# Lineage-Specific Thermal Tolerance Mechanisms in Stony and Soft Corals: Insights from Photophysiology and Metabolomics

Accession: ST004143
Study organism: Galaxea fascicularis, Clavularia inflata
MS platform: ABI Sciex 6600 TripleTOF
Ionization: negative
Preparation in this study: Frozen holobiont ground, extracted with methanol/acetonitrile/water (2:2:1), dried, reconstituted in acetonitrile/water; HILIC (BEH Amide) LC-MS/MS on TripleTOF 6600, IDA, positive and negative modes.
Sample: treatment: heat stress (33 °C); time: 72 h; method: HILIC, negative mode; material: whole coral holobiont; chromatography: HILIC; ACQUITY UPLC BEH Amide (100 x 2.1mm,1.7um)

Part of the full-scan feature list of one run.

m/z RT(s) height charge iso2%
276.139 22 4.9e4 2 -
260.108 22 3.4e4 2 -
697.074 22 3.4e4 1 58
261.115 22 3.1e4 2 -
695.078 22 2.6e4 1 -
666.058 23 2.7e6 1 14
337.045 23 1.8e6 2 -
336.046 23 1.3e6 2 -
338.044 23 1.0e6 2 -
344.051 23 3.3e5 2 -
339.043 23 3.0e5 2 -
343.052 23 2.3e5 2 -
345.050 23 1.9e5 2 -
664.063 23 1.6e5 1 -
466.906 23 9.6e4 1 69
577.126 23 8.3e4 1 56
575.128 23 6.2e4 1 -
340.042 23 6.0e4 - -
346.048 23 5.8e4 2 -
414.099 23 5.5e4 1 12
355.033 23 5.0e4 2 -
356.032 23 4.6e4 2 -
464.908 23 4.0e4 1 -
679.088 23 3.9e4 1 22
235.072 23 3.8e4 1 -
330.036 23 3.5e4 - -
354.033 23 2.8e4 2 -
547.401 23 1.0e6 1 10
692.119 23 2.6e5 1 16
575.430 23 2.0e5 1 -
407.115 23 1.9e5 1 8
545.384 23 1.4e5 1 -
393.099 23 9.4e4 1 7
634.403 23 7.3e4 - -
647.416 23 7.1e4 1 -
230.996 23 6.2e4 - -
573.415 23 6.1e4 1 -
595.136 23 3.7e4 1 55
649.445 23 3.3e4 - -
593.137 23 3.1e4 1 -
